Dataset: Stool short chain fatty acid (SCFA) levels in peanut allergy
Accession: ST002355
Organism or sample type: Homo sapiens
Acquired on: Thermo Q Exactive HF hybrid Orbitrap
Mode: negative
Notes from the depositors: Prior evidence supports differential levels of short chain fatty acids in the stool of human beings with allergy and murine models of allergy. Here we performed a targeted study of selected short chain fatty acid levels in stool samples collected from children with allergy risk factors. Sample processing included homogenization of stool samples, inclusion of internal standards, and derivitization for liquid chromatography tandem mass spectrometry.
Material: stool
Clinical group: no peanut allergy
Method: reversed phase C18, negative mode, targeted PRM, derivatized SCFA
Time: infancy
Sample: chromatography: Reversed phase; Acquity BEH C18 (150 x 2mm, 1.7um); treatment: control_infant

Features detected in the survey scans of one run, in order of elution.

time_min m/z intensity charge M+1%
5.31 384.0223 9.9e3 - -
5.31 341.9060 7.5e3 - -
5.31 416.0331 6.3e3 - -
5.31 179.8917 6.0e3 - -
5.31 470.9860 2.0e4 - -
5.31 194.0567 1.8e4 - -
5.31 425.9891 1.6e4 - -
5.31 327.0607 1.0e4 - -
5.31 207.0084 6.0e3 - -
5.32 248.9189 6.2e3 - -
5.32 424.0313 6.2e3 - -
5.32 227.9014 6.0e3 - -
5.32 240.8708 6.3e3 - -
5.32 308.9984 2.4e4 - -
5.32 291.0077 2.2e4 - -
5.32 276.9919 2.0e4 - -
5.32 273.0172 1.9e4 - -
5.32 312.0477 1.6e4 - -
5.32 203.0134 8.5e3 - -
5.32 174.8282 7.3e3 - -
5.32 175.8867 7.0e3 - -
5.32 269.0058 7.0e3 - -
5.32 166.9072 5.4e3 - -
5.33 172.8314 6.2e3 - -
5.33 353.8562 8.4e3 - -
5.33 154.8977 6.6e3 - -
5.33 264.8894 6.3e3 - -
5.33 153.0161 5.9e3 - -
5.34 191.0193 8.7e3 - -
5.34 302.0189 8.2e3 - -
5.34 165.0550 5.9e3 - -
5.35 287.0888 6.6e3 - -
5.35 174.8281 5.9e3 - -
5.35 268.0943 6.9e3 - -
5.35 319.8879 6.6e3 - -
5.35 258.8193 6.0e3 - -
5.35 334.9977 6.0e3 - -
5.35 369.8615 5.7e3 - -
5.35 242.8873 5.9e3 - -
5.36 353.8570 8.9e3 - -
5.36 265.0945 6.4e3 - -
5.36 346.1162 6.2e3 - -
5.36 200.8897 5.6e3 - -
5.36 348.8596 5.4e3 - -
5.36 206.8428 7.8e3 - -
5.36 316.8492 5.8e3 - -
5.37 336.8912 6.4e3 - -
5.37 185.0814 6.1e3 - -
5.37 315.8337 6.2e3 - -
5.37 252.9969 5.5e3 - -
5.38 283.9296 5.9e3 - -
5.38 367.0039 5.6e3 - -
5.39 237.8975 7.0e3 - -
5.39 164.8354 6.4e3 - -
5.39 222.8991 6.3e3 - -
5.39 218.8688 5.8e3 - -
5.39 418.8465 5.7e3 - -
5.39 492.8062 5.5e3 - -
5.39 174.8282 5.3e3 - -
5.40 421.1849 1.5e4 - -
5.40 211.0031 5.6e3 - -
5.40 161.0449 5.5e3 - -
5.41 186.9335 6.6e3 - -
5.41 276.9224 6.4e3 - -
5.41 193.8152 5.8e3 - -
5.41 264.9096 6.5e3 - -
5.42 294.1100 9.5e3 - -
5.42 174.9981 5.4e3 - -
5.42 235.9925 1.8e4 - -
5.42 207.8768 1.2e4 - -
5.42 218.9822 8.3e3 - -
5.42 194.9327 5.8e3 - -
5.42 253.9038 5.4e3 - -
5.42 160.9820 5.2e3 - -
5.43 186.9819 6.1e3 - -
5.43 411.8553 6.0e3 - -
5.43 220.8490 5.5e3 - -
5.44 330.8391 5.3e3 - -
5.44 333.9383 5.3e3 - -
5.44 239.8872 5.9e3 - -
5.44 222.8991 5.6e3 - -
5.45 191.9306 5.7e3 - -
5.45 166.8939 5.6e3 - -
5.45 353.8562 8.3e3 - -
5.45 429.8602 6.7e3 - -
5.46 323.9010 6.4e3 - -
5.46 372.9040 6.0e3 - -
5.46 173.0025 5.4e3 - -
5.46 292.0555 1.4e4 - -
5.46 273.9236 8.2e3 - -
5.46 164.8354 5.7e3 - -
5.46 260.0447 1.6e4 - -
5.46 287.0637 1.2e4 - -
5.46 262.0417 7.2e3 - -
5.46 191.9310 7.2e3 - -
5.47 320.9587 7.1e3 - -
5.47 202.9970 7.1e3 - -
5.47 368.9905 6.8e3 - -
5.47 368.8901 6.1e3 - -
5.47 378.1061 5.9e3 - -
5.47 367.0038 5.3e3 - -
5.48 207.0119 8.1e3 - -
5.48 362.9414 5.2e3 - -
5.48 222.9835 8.1e3 - -
5.48 174.8283 7.0e3 - -
5.49 164.0346 6.0e3 - -
5.49 199.9359 5.9e3 - -
5.49 358.8106 5.7e3 - -
5.49 173.9440 6.6e3 - -
5.49 153.0161 5.8e3 - -
5.49 256.8898 5.7e3 - -
5.49 161.0449 5.4e3 - -
5.49 175.8867 5.3e3 - -
5.50 235.9927 1.1e4 - -
5.50 248.0289 1.1e4 - -
5.50 222.9110 6.7e3 - -
5.50 306.9037 5.8e3 - -
5.50 173.0813 1.7e4 - -
5.50 207.8780 1.1e4 - -
5.50 248.9188 5.5e3 - -
5.51 276.9323 2.1e4 - -
5.51 304.9067 8.8e3 - -
5.51 179.9982 7.5e3 - -
5.51 353.8572 7.4e3 - -
5.51 252.8833 6.2e3 - -
5.51 351.9012 5.2e3 - -
5.51 174.9146 8.7e3 - -
5.52 218.0150 1.2e4 - -
5.52 359.8717 6.7e3 - -
5.52 363.8699 5.8e3 - -
5.52 182.9767 5.6e3 - -
5.53 384.0223 9.4e3 - -
5.53 185.0814 6.7e3 - -
5.53 250.9950 6.2e3 - -
5.53 159.8861 6.0e3 - -
5.53 258.8192 6.0e3 - -
5.53 222.0519 8.1e3 - -
5.53 187.0607 6.9e3 - -
5.53 242.0799 5.7e3 - -
5.53 204.9366 5.5e3 - -
5.53 181.0380 1.0e4 - -
5.53 171.0194 6.2e3 - -
5.53 162.9328 5.8e3 - -
5.53 252.9956 5.3e3 - -
5.53 346.8023 5.3e3 - -
5.54 162.0302 9.9e3 - -
5.54 424.9809 7.9e3 - -
5.54 492.9682 6.7e3 - -
5.54 182.9881 5.7e3 - -
5.54 425.9893 1.7e4 - -
5.54 327.0607 1.1e4 - -
5.54 353.8573 9.6e3 - -
5.54 416.0331 7.9e3 - -
5.54 214.0484 7.8e3 - -
5.54 248.0316 6.8e3 - -
5.54 424.0313 6.4e3 - -
5.54 199.0020 6.1e3 - -
5.54 392.8469 5.6e3 - -
5.55 278.9302 1.4e4 - -
5.55 470.9860 1.3e4 - -
5.55 202.9970 6.2e3 - -
5.55 178.0253 5.6e3 - -
5.55 153.0161 5.3e3 - -
5.55 154.0138 9.4e3 - -
5.55 276.9919 9.3e3 - -
5.55 253.0107 7.4e3 - -
5.55 211.0032 5.4e3 - -
5.55 315.8336 5.2e3 - -
5.56 225.0618 9.6e3 - -
5.56 302.9913 8.3e3 - -
5.56 218.9821 6.6e3 - -
5.56 222.8991 6.5e3 - -
5.56 186.9819 6.0e3 - -
5.56 273.0007 5.6e3 - -
5.57 182.0452 7.0e3 - -
5.57 327.8597 6.9e3 - -
5.57 218.8675 5.5e3 - -
5.57 168.9910 5.4e3 - -
5.57 165.0550 5.3e3 - -
5.57 169.0500 6.7e3 - -
5.57 369.8615 5.8e3 - -
5.57 291.8749 5.8e3 - -
5.57 194.9327 5.6e3 - -
5.57 174.8284 5.3e3 - -
5.58 154.8977 5.7e3 - -
5.58 228.9938 5.6e3 - -
5.58 359.8716 6.4e3 - -
5.59 232.9148 2.2e4 - -
5.59 222.9110 7.4e3 - -
5.59 318.8753 6.3e3 - -
5.59 372.9032 5.6e3 - -
5.60 207.8781 1.1e4 - -
5.60 164.0346 5.3e3 - -
5.60 369.9060 6.3e3 - -
5.60 231.8713 6.1e3 - -
5.60 259.8973 5.3e3 - -
5.60 315.8337 5.2e3 - -
5.61 367.0038 6.8e3 - -
5.61 178.9932 5.4e3 - -
5.61 368.8901 6.7e3 - -
